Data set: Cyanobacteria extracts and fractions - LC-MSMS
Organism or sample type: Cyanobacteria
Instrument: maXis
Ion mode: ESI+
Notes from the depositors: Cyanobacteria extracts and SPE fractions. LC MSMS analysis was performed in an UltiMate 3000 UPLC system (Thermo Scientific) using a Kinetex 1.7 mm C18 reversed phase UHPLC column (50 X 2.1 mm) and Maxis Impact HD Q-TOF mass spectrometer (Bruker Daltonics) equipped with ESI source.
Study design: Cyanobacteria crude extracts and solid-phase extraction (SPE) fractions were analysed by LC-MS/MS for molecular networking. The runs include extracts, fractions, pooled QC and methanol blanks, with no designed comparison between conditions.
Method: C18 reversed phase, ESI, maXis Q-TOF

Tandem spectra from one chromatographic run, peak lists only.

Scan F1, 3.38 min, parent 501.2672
70.034  10 | 140.084  39 | 150.070  100 | 151.073  10 | 168.082  16 | 170.076  11 |
215.103  11 | 220.117  7 | 226.140  7 | 274.131  29 | 275.133  8 | 298.164  7 |
308.117  12 | 334.166  12 | 366.205  7 | 389.720  13 | 390.223  7 | 449.168  7 |
489.230  8 | 498.238  42 | 498.740  38 | 499.241  18

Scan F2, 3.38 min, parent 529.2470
140.083  5 | 150.069  56 | 168.081  6 | 229.983  6 | 295.128  11 | 308.119  31 |
309.122  10 | 346.152  6 | 346.656  5 | 368.166  7 | 382.164  6 | 395.172  5 |
448.691  5 | 449.195  7 | 461.698  5 | 470.702  7 | 479.715  5 | 507.233  9 |
508.240  6 | 520.241  19 | 520.747  9 | 529.246  100

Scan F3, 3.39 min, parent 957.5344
150.069  27 | 153.118  5 | 168.082  5 | 181.115  16 | 209.112  36 | 210.116  6 |
251.124  21 | 252.130  4 | 268.116  11 | 292.154  5 | 295.155  8 | 386.201  100 |
387.205  18 | 419.220  5 | 420.188  5 | 437.234  11 | 469.240  10 | 731.400  5 |
770.407  7 | 939.523  21 | 940.525  11 | 941.531  4

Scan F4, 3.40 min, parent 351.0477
77.008  7 | 79.023  9 | 91.026  16 | 93.041  8 | 95.057  13 | 105.043  24 |
107.022  20 | 109.039  11 | 115.029  13 | 119.059  15 | 121.040  17 | 123.057  18 |
129.046  8 | 130.978  16 | 131.062  8 | 135.057  20 | 137.071  8 | 143.066  7 |
145.080  15 | 148.990  9 | 271.116  30 | 351.048  100

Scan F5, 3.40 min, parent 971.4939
140.084  12 | 150.069  9 | 168.081  24 | 181.078  6 | 251.125  100 | 252.128  15 |
334.166  16 | 417.208  49 | 418.211  9 | 420.186  19 | 421.189  5 | 530.259  4 |
854.409  12 | 855.416  7

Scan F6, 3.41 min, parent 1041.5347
181.114  11 | 209.112  29 | 227.984  7 | 229.985  12 | 308.150  46 | 309.152  9 |
326.161  50 | 327.164  12 | 421.239  6 | 439.249  58 | 440.253  20 | 464.112  36 |
465.116  12 | 466.111  60 | 467.115  16 | 761.314  7 | 779.321  7 | 880.369  18 |
881.375  8 | 1021.453  20 | 1022.453  8 | 1041.534  100

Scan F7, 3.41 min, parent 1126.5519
307.095  6 | 417.206  4 | 420.183  5 | 670.351  4 | 671.360  4 | 967.463  20 |
968.463  7 | 969.464  4 | 1032.390  6 | 1033.381  32 | 1034.391  19 | 1035.380  6 |
1036.371  5 | 1037.403  20 | 1038.401  7 | 1039.388  18 | 1040.410  9 | 1059.452  11 |
1061.449  8 | 1062.439  6 | 1077.414  3 | 1126.548  100

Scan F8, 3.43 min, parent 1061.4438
985.440  7 | 986.442  4 | 1059.444  91 | 1061.444  100

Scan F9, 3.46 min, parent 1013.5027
150.068  1 | 243.095  1 | 326.163  1 | 334.167  1 | 420.187  1 | 506.225  1 |
515.231  10 | 515.733  7 | 516.235  3 | 517.234  1 | 524.238  1 | 524.738  1 |
660.308  1 | 896.417  1 | 969.473  2 | 970.473  2 | 995.492  2 | 996.502  1 |
1010.495  1 | 1010.993  1 | 1011.502  1 | 1013.503  100

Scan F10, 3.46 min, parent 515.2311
114.066  9 | 150.070  97 | 170.077  10 | 184.034  15 | 215.102  9 | 281.110  10 |
308.117  52 | 309.122  13 | 354.148  10 | 368.146  12 | 377.153  9 | 434.679  9 |
448.185  8 | 449.167  9 | 456.689  15 | 457.194  12 | 493.218  12 | 493.719  10 |
505.206  8 | 506.225  22 | 506.727  15 | 515.231  100

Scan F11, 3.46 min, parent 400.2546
114.102  100 | 115.105  7 | 138.068  18 | 154.101  17 | 170.098  36 | 186.130  8 |
188.034  67 | 189.038  8 | 205.062  13

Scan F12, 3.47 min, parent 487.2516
91.025  7 | 120.057  11 | 142.099  28 | 150.069  100 | 151.072  14 | 158.077  10 |
167.062  12 | 170.077  80 | 179.061  8 | 215.103  28 | 224.085  13 | 243.102  14 |
268.114  33 | 269.119  8 | 271.153  9 | 295.154  18 | 298.148  10 | 384.711  17 |
419.225  9 | 437.234  12 | 485.109  17 | 485.193  8
